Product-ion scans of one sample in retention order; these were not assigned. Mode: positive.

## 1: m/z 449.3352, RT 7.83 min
59.0647 : 65 | 350.3464 : 14 | 410.3296 : 9 | 418.8206 : 3 | 419.2982 : 4 | 419.3330 : 29 | 428.8159 : 9 | 449.3398 : 100

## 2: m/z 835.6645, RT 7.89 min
652.5967 : 11 | 776.5880 : 21 | 835.6592 : 100

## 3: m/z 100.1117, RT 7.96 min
53.0417 : 4 | 55.0582 : 100 | 83.0880 : 78 | 100.1146 : 65

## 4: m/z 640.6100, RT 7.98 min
339.2899 : 32 | 340.2935 : 61 | 341.2965 : 42 | 605.5412 : 100 | 623.5524 : 14

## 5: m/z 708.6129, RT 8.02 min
88.0776 : 13 | 88.1128 : 10 | 100.1139 : 4 | 262.2537 : 3 | 495.2773 : 3 | 551.3311 : 5 | 585.5942 : 3 | 591.5950 : 5 | 603.5850 : 15 | 607.3837 : 3 | 607.4084 : 3 | 621.5886 : 2 | 663.4514 : 10 | 708.6195 : 100

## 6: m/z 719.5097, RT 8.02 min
262.2515 : 21 | 321.2060 : 4 | 584.5767 : 8 | 602.5840 : 100 | 620.5967 : 33 | 659.4888 : 5 | 719.5193 : 15

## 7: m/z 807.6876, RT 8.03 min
184.0737 : 3 | 594.6182 : 1 | 624.4991 : 1 | 624.6252 : 6 | 748.4919 : 1 | 748.6147 : 22 | 805.1076 : 1 | 807.6878 : 100

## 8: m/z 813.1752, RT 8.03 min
184.0729 : 100 | 640.6057 : 9 | 764.5920 : 12 | 765.5938 : 11 | 795.6696 : 5 | 801.6805 : 66 | 802.6854 : 66

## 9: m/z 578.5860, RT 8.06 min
266.2835 : 21 | 284.2938 : 3 | 312.3280 : 7 | 560.5770 : 25 | 578.5810 : 100

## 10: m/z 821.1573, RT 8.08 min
600.6105 : 2 | 601.6071 : 1 | 618.6268 : 3 | 619.6157 : 2 | 750.5643 : 1 | 762.5914 : 1 | 791.6163 : 6 | 818.0615 : 1 | 818.6435 : 1 | 821.1552 : 100

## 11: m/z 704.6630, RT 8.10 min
59.0629 : 9 | 184.0717 : 10 | 185.0784 : 1 | 369.3532 : 1 | 605.6030 : 1 | 628.5772 : 1 | 628.6056 : 3 | 646.6073 : 1 | 686.5690 : 1 | 702.4182 : 1 | 704.6646 : 100

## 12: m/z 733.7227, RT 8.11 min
88.1136 : 16 | 184.0737 : 34 | 250.2487 : 6 | 262.2545 : 7 | 313.2751 : 9 | 314.2821 : 8 | 341.3065 : 7 | 592.5672 : 9 | 598.5866 : 12 | 616.6003 : 89 | 628.6038 : 48 | 634.6157 : 32 | 646.6100 : 20 | 733.7197 : 100

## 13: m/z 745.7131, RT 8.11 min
262.2524 : 12 | 264.2679 : 8 | 610.5901 : 8 | 628.6020 : 100 | 646.6141 : 32 | 745.7158 : 29

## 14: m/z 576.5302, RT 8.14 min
100.1162 : 3 | 133.0847 : 1 | 203.1824 : 1 | 236.2312 : 2 | 264.2651 : 4 | 447.2494 : 1 | 558.5842 : 2 | 559.2916 : 1 | 559.3668 : 1 | 559.3920 : 3 | 576.5345 : 100

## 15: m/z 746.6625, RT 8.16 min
100.1125 : 18 | 184.0728 : 36 | 262.2513 : 10 | 263.2551 : 7 | 264.2709 : 4 | 605.5491 : 11 | 611.5919 : 8 | 628.5995 : 12 | 629.6038 : 86 | 646.5959 : 4 | 647.6165 : 36 | 746.6589 : 100

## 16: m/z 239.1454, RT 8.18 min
84.0830 : 29 | 105.0333 : 31 | 110.0254 : 29 | 127.0521 : 18 | 128.0354 : 17 | 152.0678 : 15 | 155.0453 : 21 | 155.0850 : 14 | 155.1013 : 12 | 163.0758 : 55 | 170.0834 : 12 | 197.0939 : 100 | 197.1432 : 15 | 211.1434 : 16

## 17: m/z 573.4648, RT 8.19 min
59.0626 : 16 | 237.2363 : 8 | 250.2545 : 4 | 251.2486 : 4 | 573.4648 : 100

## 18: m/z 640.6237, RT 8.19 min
236.2367 : 1 | 282.2767 : 2 | 339.2861 : 3 | 340.2899 : 6 | 341.2976 : 5 | 367.2957 : 2 | 604.5938 : 1 | 604.6144 : 2 | 605.5359 : 15 | 622.6105 : 33 | 640.6179 : 100

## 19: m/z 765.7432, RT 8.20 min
184.0704 : 7 | 282.2751 : 7 | 579.5281 : 15 | 580.5359 : 100 | 624.5067 : 5 | 630.6210 : 7 | 648.6219 : 32 | 666.6380 : 86 | 765.7482 : 19

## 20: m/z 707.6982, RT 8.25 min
59.0649 : 8 | 184.0643 : 6 | 184.0790 : 9 | 236.2404 : 30 | 262.2526 : 7 | 560.5722 : 13 | 572.5655 : 5 | 590.5583 : 5 | 590.5873 : 70 | 608.5992 : 8 | 616.5997 : 14 | 630.5374 : 11 | 707.6927 : 100

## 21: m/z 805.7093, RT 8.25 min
143.1565 : 7 | 184.0716 : 100 | 185.0780 : 34 | 186.0773 : 18 | 306.2743 : 9 | 532.4088 : 10 | 606.5475 : 5 | 622.4849 : 8 | 746.4700 : 8 | 746.4870 : 9 | 747.5903 : 8 | 747.6054 : 9 | 795.6147 : 14 | 795.6570 : 13

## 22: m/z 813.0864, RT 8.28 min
184.0738 : 4 | 264.2687 : 33 | 614.6190 : 17 | 632.6318 : 49 | 650.6423 : 6 | 794.6863 : 100 | 795.6847 : 6

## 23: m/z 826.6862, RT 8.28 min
184.0730 : 30 | 654.6148 : 10 | 778.6058 : 25 | 815.6972 : 100

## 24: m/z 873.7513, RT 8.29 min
184.0734 : 14 | 815.6986 : 100 | 873.7520 : 19

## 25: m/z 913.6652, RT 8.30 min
264.2674 : 1 | 556.3425 : 2 | 615.6235 : 1 | 633.6354 : 3 | 634.6409 : 4 | 764.5681 : 2 | 794.5741 : 1 | 795.6828 : 4 | 796.6933 : 13 | 813.6808 : 1 | 814.7042 : 7 | 853.6534 : 2 | 854.5916 : 1 | 913.6658 : 100

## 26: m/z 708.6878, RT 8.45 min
59.0633 : 8 | 60.0667 : 1 | 264.2639 : 1 | 593.5879 : 1 | 607.3815 : 2 | 607.6218 : 1 | 609.6210 : 2 | 631.5900 : 1 | 631.6213 : 2 | 632.6277 : 1 | 649.6309 : 2 | 663.4481 : 7 | 706.4053 : 1 | 708.6833 : 100

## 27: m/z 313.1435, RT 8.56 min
65.0444 : 6 | 91.0550 : 95 | 149.0224 : 100 | 205.0863 : 39 | 271.9399 : 7 | 313.1407 : 59

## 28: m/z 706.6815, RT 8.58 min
59.0628 : 10 | 339.2936 : 10 | 385.3455 : 45 | 409.3322 : 9 | 409.3529 : 11 | 411.3445 : 24 | 433.3297 : 22 | 435.3446 : 9 | 547.4644 : 13 | 573.4871 : 14 | 607.6186 : 8 | 671.5624 : 11 | 689.5744 : 19 | 706.6781 : 100

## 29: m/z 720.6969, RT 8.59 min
59.0620 : 9 | 88.1143 : 1 | 184.0734 : 1 | 264.2688 : 1 | 369.3517 : 1 | 579.5341 : 18 | 601.6178 : 1 | 605.5515 : 1 | 619.6202 : 7 | 621.6217 : 1 | 621.6423 : 1 | 633.6337 : 2 | 644.6265 : 3 | 720.6928 : 100

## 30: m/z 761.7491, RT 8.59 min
184.0723 : 20 | 264.2672 : 11 | 278.2812 : 5 | 626.6263 : 7 | 644.6302 : 100 | 662.6404 : 32 | 761.7451 : 22

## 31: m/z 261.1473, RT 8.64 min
98.9779 : 100 | 99.9777 : 17 | 140.0023 : 21 | 141.0060 : 17 | 141.0200 : 5 | 158.9967 : 22 | 159.0319 : 20 | 160.0388 : 21 | 201.0529 : 18 | 201.0611 : 10

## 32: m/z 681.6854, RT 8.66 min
250.2544 : 12 | 264.2681 : 16 | 369.3542 : 4 | 588.6058 : 6 | 600.6061 : 7 | 608.3969 : 13 | 618.6156 : 100 | 636.6292 : 38 | 646.5917 : 5 | 663.6400 : 4 | 664.4542 : 34

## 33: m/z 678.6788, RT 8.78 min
264.2677 : 4 | 292.3008 : 8 | 293.3023 : 16 | 294.3069 : 5 | 311.3175 : 4 | 580.5374 : 28 | 642.6411 : 10 | 660.6535 : 100 | 678.6713 : 63

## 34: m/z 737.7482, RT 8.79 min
88.1135 : 29 | 264.2686 : 12 | 614.6229 : 5 | 620.6329 : 12 | 632.6331 : 64 | 638.6432 : 28 | 650.6439 : 26 | 737.7462 : 100

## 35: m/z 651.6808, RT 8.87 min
264.2692 : 30 | 265.2722 : 25 | 282.2797 : 6 | 283.2831 : 5 | 603.6263 : 5 | 615.6279 : 17 | 633.6360 : 100

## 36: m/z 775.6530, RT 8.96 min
59.0639 : 8 | 184.0716 : 11 | 262.2514 : 13 | 445.1987 : 12 | 634.6349 : 4 | 640.6345 : 6 | 658.6454 : 98 | 674.6412 : 17 | 676.6541 : 36 | 676.6965 : 4 | 715.4628 : 43 | 775.6586 : 100

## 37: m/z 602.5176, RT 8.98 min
88.0780 : 7 | 88.1137 : 41 | 100.1099 : 3 | 212.1153 : 3 | 602.5134 : 100

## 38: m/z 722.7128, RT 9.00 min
59.0633 : 11 | 369.3509 : 2 | 423.3443 : 1 | 425.3616 : 4 | 463.3765 : 2 | 477.3926 : 1 | 547.4684 : 1 | 561.4848 : 1 | 605.6382 : 1 | 607.5616 : 2 | 623.6499 : 5 | 646.6489 : 3 | 704.6943 : 1 | 722.7102 : 100

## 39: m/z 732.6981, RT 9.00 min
88.1135 : 11 | 184.0716 : 24 | 185.0755 : 1 | 369.3521 : 1 | 370.3575 : 1 | 383.3259 : 1 | 646.6498 : 3 | 664.6531 : 2 | 674.6364 : 5 | 715.5599 : 1 | 715.6066 : 2 | 732.6956 : 100

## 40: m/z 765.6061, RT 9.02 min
102.1285 : 3 | 264.2704 : 3 | 265.2710 : 3 | 580.5383 : 8 | 630.6434 : 2 | 646.6480 : 4 | 647.6533 : 10 | 648.6520 : 31 | 665.6649 : 3 | 666.6675 : 11 | 765.5990 : 100

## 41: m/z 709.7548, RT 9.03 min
88.1127 : 27 | 264.2693 : 20 | 268.3033 : 5 | 282.2786 : 4 | 429.3746 : 4 | 604.6376 : 6 | 622.6501 : 33 | 628.6360 : 6 | 646.6469 : 90 | 664.6573 : 33 | 709.7477 : 100

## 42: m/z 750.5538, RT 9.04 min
88.1143 : 9 | 221.0491 : 1 | 264.2692 : 2 | 265.2727 : 1 | 361.2753 : 2 | 369.3448 : 1 | 632.6153 : 1 | 632.6422 : 2 | 633.6452 : 14 | 651.6517 : 6 | 709.3695 : 4 | 709.3937 : 3 | 715.6006 : 1 | 750.5556 : 100

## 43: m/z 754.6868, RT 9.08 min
88.0758 : 4 | 88.1135 : 26 | 523.4686 : 9 | 551.5026 : 18 | 613.5450 : 4 | 649.6598 : 11 | 655.6692 : 2 | 666.6640 : 5 | 667.6771 : 13 | 672.6385 : 4 | 695.4548 : 3 | 695.5197 : 4 | 719.5803 : 4 | 754.6772 : 100

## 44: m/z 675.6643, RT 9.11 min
360.3517 : 37 | 640.6266 : 100 | 675.6649 : 16

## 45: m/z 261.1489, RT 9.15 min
98.9773 : 100 | 98.9877 : 15 | 99.9793 : 22 | 115.0929 : 11 | 140.0003 : 41 | 140.0203 : 7 | 141.0086 : 63 | 158.9968 : 10 | 159.0244 : 7 | 159.0360 : 23 | 159.9989 : 9 | 160.0365 : 26 | 220.1023 : 9 | 244.1294 : 12

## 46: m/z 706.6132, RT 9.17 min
184.0717 : 8 | 367.3346 : 100 | 369.3517 : 58 | 629.5355 : 4 | 671.5769 : 27 | 688.5971 : 7 | 688.6694 : 6 | 706.6042 : 53

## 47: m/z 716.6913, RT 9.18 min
59.0636 : 22 | 575.5005 : 1 | 716.6924 : 100

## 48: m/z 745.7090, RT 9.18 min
88.0773 : 27 | 88.1136 : 13 | 184.0728 : 1 | 745.7099 : 100

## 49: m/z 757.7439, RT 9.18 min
83.0876 : 6 | 100.1132 : 73 | 697.5859 : 8 | 757.7394 : 100

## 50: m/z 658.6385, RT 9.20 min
360.3518 : 14 | 640.6283 : 100 | 658.6458 : 11

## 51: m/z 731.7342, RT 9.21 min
74.0979 : 18 | 184.0728 : 33 | 265.2669 : 1 | 475.4673 : 1 | 619.5056 : 2 | 713.5832 : 2 | 713.7020 : 2 | 731.7234 : 100

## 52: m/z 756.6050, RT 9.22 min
100.1130 : 8 | 184.0731 : 3 | 337.2412 : 13 | 397.2918 : 2 | 696.5813 : 28 | 756.6043 : 100

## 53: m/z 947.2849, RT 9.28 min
59.0633 : 4 | 100.1125 : 1 | 862.5862 : 1 | 880.4922 : 1 | 887.4099 : 1 | 887.5551 : 1 | 887.6042 : 1 | 947.2784 : 100

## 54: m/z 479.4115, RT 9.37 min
88.0769 : 7 | 88.1134 : 100 | 89.1167 : 21

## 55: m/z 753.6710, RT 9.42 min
59.0637 : 6 | 88.1146 : 1 | 362.2800 : 1 | 370.3631 : 1 | 453.3867 : 1 | 550.4763 : 2 | 551.4785 : 1 | 551.5100 : 1 | 552.4957 : 1 | 676.3745 : 1 | 676.5875 : 1 | 693.5136 : 1 | 694.5163 : 4 | 753.6652 : 100

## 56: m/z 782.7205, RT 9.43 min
88.0765 : 7 | 88.1132 : 22 | 184.0726 : 100 | 523.4726 : 5 | 551.5027 : 29 | 599.4990 : 12 | 723.4870 : 20 | 747.6324 : 4

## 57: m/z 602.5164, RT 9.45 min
88.0773 : 7 | 88.1126 : 36 | 384.3197 : 2 | 525.2192 : 8 | 602.5208 : 100

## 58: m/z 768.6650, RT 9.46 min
149.1346 : 16 | 151.0713 : 24 | 184.0732 : 100 | 205.1197 : 16 | 466.4019 : 15 | 470.4050 : 15 | 523.4511 : 14 | 550.4800 : 20 | 551.4861 : 18 | 579.5234 : 21 | 627.5245 : 25 | 627.5474 : 34 | 750.7306 : 25 | 751.6270 : 28

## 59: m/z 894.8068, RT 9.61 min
575.5104 : 11 | 577.5171 : 30 | 579.5354 : 20 | 595.4712 : 15 | 596.4722 : 48 | 597.4804 : 84 | 598.4896 : 81 | 599.4941 : 94 | 600.5066 : 17 | 601.5096 : 19 | 603.5333 : 14 | 621.5355 : 9 | 859.7048 : 16 | 877.7179 : 100

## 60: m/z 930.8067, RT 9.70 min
88.1134 : 2 | 585.4940 : 2 | 772.6438 : 2 | 831.7993 : 3 | 847.6655 : 1 | 848.6775 : 30 | 865.5882 : 1 | 872.6760 : 1 | 913.7822 : 2 | 930.7941 : 100

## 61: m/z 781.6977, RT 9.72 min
59.0629 : 5 | 184.0718 : 2 | 506.4234 : 2 | 508.4324 : 3 | 578.5185 : 3 | 579.5240 : 7 | 580.5272 : 7 | 598.4995 : 2 | 598.5505 : 2 | 721.4727 : 2 | 722.4866 : 7 | 745.6414 : 2 | 746.6188 : 10 | 781.6990 : 100

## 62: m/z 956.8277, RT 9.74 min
88.1134 : 3 | 100.1123 : 2 | 798.6747 : 2 | 873.6854 : 1 | 874.6848 : 21 | 898.6692 : 1 | 898.6934 : 1 | 956.8171 : 100

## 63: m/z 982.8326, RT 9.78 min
88.1137 : 3 | 100.1149 : 2 | 824.6838 : 3 | 897.6968 : 2 | 900.7042 : 35 | 924.7137 : 4 | 965.7337 : 1 | 982.8329 : 100

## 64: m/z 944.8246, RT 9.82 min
100.1128 : 5 | 311.2366 : 5 | 337.2727 : 7 | 597.4859 : 31 | 599.5020 : 100 | 623.5014 : 26 | 625.5172 : 9 | 647.5016 : 54 | 649.5129 : 12 | 927.7402 : 38

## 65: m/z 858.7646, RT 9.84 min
559.4703 : 24 | 560.4728 : 55 | 561.4803 : 95 | 562.4905 : 70 | 563.4921 : 80 | 576.5079 : 13 | 577.5143 : 15 | 587.4995 : 12 | 598.4860 : 45 | 599.4936 : 71 | 600.5060 : 36 | 601.5037 : 41 | 823.6831 : 21 | 841.7136 : 100

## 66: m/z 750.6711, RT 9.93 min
88.0769 : 19 | 88.1127 : 100 | 361.2676 : 13 | 453.4370 : 15 | 505.4634 : 5 | 561.5139 : 4 | 663.4487 : 8

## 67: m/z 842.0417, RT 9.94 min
88.1094 : 7 | 89.1167 : 11 | 184.0692 : 7 | 507.4359 : 7 | 509.4377 : 7 | 509.4585 : 11 | 547.4435 : 11 | 549.4935 : 8 | 553.5163 : 21 | 554.5008 : 8 | 742.7117 : 4 | 743.0123 : 100

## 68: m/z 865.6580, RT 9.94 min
88.1152 : 6 | 197.0816 : 20 | 198.0843 : 8 | 550.4843 : 9 | 577.5164 : 52 | 578.5217 : 100 | 584.5788 : 6 | 592.5103 : 10 | 604.5311 : 5 | 669.6158 : 6 | 764.5934 : 6 | 847.6949 : 6 | 848.7390 : 10 | 862.9607 : 8

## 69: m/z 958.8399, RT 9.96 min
875.7212 : 6 | 876.7082 : 100

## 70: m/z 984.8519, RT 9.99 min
88.1140 : 3 | 902.7230 : 63 | 926.7327 : 7 | 984.8409 : 100

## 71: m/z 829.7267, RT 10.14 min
184.0725 : 4 | 243.2051 : 1 | 261.2203 : 5 | 313.2704 : 2 | 317.2446 : 2 | 499.4384 : 2 | 547.4736 : 1 | 549.4739 : 4 | 551.5005 : 17 | 573.4839 : 20 | 577.5185 : 1 | 603.5406 : 2 | 811.7097 : 9 | 829.7199 : 100

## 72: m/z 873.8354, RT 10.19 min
261.2208 : 16 | 313.2730 : 10 | 573.4845 : 48 | 574.4872 : 100 | 575.4996 : 54 | 576.5023 : 76 | 577.5151 : 65 | 578.5181 : 92 | 599.4994 : 63 | 600.5027 : 95 | 601.5170 : 11 | 602.5187 : 26 | 838.7329 : 20 | 856.7418 : 82

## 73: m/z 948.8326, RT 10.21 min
311.2373 : 4 | 313.2535 : 8 | 339.2889 : 8 | 599.5001 : 4 | 601.5175 : 100 | 603.5328 : 72 | 625.5179 : 7 | 627.5339 : 19 | 649.5179 : 56 | 651.5339 : 25 | 675.5333 : 5 | 931.7725 : 40

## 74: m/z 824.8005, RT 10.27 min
523.4694 : 26 | 524.4735 : 59 | 525.4765 : 61 | 549.4854 : 27 | 550.4892 : 88 | 551.4928 : 100 | 552.5048 : 24 | 553.5077 : 23 | 577.5165 : 13 | 578.5209 : 49 | 579.5235 : 61 | 807.7296 : 4

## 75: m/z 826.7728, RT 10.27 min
524.4727 : 6 | 525.4730 : 9 | 526.4802 : 11 | 527.4832 : 7 | 550.4883 : 6 | 551.4901 : 13 | 552.4940 : 20 | 553.4974 : 11 | 554.5166 : 5 | 555.5121 : 3 | 579.5216 : 7 | 580.5200 : 8 | 581.5247 : 7 | 826.7615 : 100

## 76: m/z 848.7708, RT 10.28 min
239.2356 : 6 | 263.2355 : 5 | 265.2513 : 6 | 313.2725 : 6 | 547.4689 : 5 | 549.4822 : 95 | 551.4982 : 65 | 575.4973 : 100 | 577.0701 : 5 | 577.5122 : 74 | 603.5285 : 55 | 831.7379 : 20 | 846.0545 : 7 | 848.7618 : 58

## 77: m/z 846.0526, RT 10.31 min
184.0816 : 39 | 265.2715 : 46 | 549.4982 : 100 | 758.5615 : 39 | 827.7222 : 82

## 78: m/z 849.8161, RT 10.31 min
549.4868 : 27 | 550.4899 : 46 | 551.5016 : 49 | 552.5040 : 71 | 575.5007 : 69 | 576.5044 : 100 | 577.5167 : 17 | 578.5201 : 34 | 603.5335 : 6 | 604.5369 : 14 | 832.7437 : 7

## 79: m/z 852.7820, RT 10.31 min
550.4850 : 2 | 551.4948 : 4 | 552.5004 : 10 | 553.5059 : 12 | 554.5098 : 11 | 555.5175 : 6 | 575.5043 : 2 | 576.5031 : 8 | 577.5084 : 15 | 578.5099 : 23 | 579.5157 : 15 | 580.5280 : 3 | 581.5316 : 3 | 852.7806 : 100

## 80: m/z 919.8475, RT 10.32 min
88.1136 : 11 | 613.8905 : 40 | 614.8946 : 84 | 615.8961 : 14 | 919.8427 : 100

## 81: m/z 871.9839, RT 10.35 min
572.5862 : 22 | 573.4743 : 39 | 574.4932 : 100 | 575.4963 : 62 | 576.5086 : 25 | 588.6106 : 41 | 597.4967 : 38 | 598.4777 : 21 | 598.4930 : 34 | 598.5887 : 35 | 600.5081 : 38 | 601.5255 : 27 | 784.5763 : 61 | 854.7452 : 43

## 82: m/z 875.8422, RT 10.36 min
263.2367 : 9 | 313.2737 : 5 | 574.4895 : 7 | 575.4992 : 68 | 576.5027 : 90 | 577.5141 : 67 | 578.5176 : 86 | 601.5146 : 72 | 602.5186 : 100 | 603.5339 : 10 | 604.5322 : 24 | 840.7489 : 9 | 858.7581 : 49 | 872.9877 : 6

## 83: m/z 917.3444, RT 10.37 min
611.8774 : 13 | 612.8826 : 88 | 613.8898 : 62 | 614.8937 : 8 | 917.3409 : 100

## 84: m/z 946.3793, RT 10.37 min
83.0870 : 1 | 88.0767 : 3 | 88.1137 : 16 | 89.1178 : 2 | 100.1139 : 6 | 101.1158 : 1 | 102.1292 : 2 | 611.8759 : 1 | 612.8810 : 3 | 613.8795 : 1 | 613.8941 : 1 | 614.8994 : 1 | 943.3425 : 1 | 946.3830 : 100

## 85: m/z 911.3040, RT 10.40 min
605.8457 : 1 | 606.8453 : 15 | 607.8554 : 23 | 608.8520 : 16 | 609.8609 : 14 | 610.8784 : 10 | 611.8737 : 6 | 612.8818 : 2 | 612.9098 : 1 | 613.8917 : 1 | 911.3038 : 100

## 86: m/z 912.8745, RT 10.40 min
203.1790 : 5 | 264.2682 : 10 | 269.2257 : 7 | 287.2364 : 11 | 565.5132 : 7 | 591.5337 : 100 | 611.4998 : 6 | 613.5173 : 23 | 614.6228 : 13 | 625.5173 : 27 | 627.5303 : 7 | 639.5338 : 5 | 894.8608 : 76 | 895.7717 : 25

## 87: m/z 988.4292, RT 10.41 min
88.0780 : 1 | 88.1134 : 9 | 116.1411 : 2 | 882.8412 : 3 | 905.7526 : 1 | 906.7548 : 30 | 988.4208 : 100

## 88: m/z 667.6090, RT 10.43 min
369.3494 : 23 | 370.3549 : 95 | 371.3565 : 100 | 372.3592 : 40 | 667.6115 : 64

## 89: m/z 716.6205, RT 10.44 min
135.1148 : 3 | 161.1313 : 5 | 162.1377 : 5 | 177.1583 : 3 | 205.1963 : 4 | 234.2316 : 4 | 244.2140 : 3 | 287.2840 : 3 | 369.3496 : 61 | 370.3546 : 79 | 371.3560 : 52 | 395.3641 : 19 | 397.3846 : 10 | 716.6233 : 100

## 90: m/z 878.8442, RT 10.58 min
575.5029 : 7 | 576.5046 : 21 | 577.5137 : 52 | 578.5208 : 88 | 579.5256 : 100 | 580.5350 : 20 | 581.5376 : 24 | 603.5316 : 18 | 604.5372 : 64 | 605.5399 : 80 | 607.5541 : 4 | 861.7792 : 6

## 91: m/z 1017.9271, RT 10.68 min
116.1430 : 2 | 369.3510 : 36 | 579.5358 : 3 | 605.5483 : 5 | 857.7592 : 2 | 859.7630 : 7 | 883.7602 : 4 | 900.9016 : 2 | 957.6740 : 2 | 957.7342 : 14 | 957.7734 : 3 | 959.7951 : 7 | 959.8389 : 3 | 1017.9342 : 100

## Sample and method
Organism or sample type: Homo sapiens
Sample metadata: treatment: rest; method: reversed-phase LC-MS, positive mode, QTOF; material: plasma; clinical group: scleroderma, low risk of PAH
Dataset: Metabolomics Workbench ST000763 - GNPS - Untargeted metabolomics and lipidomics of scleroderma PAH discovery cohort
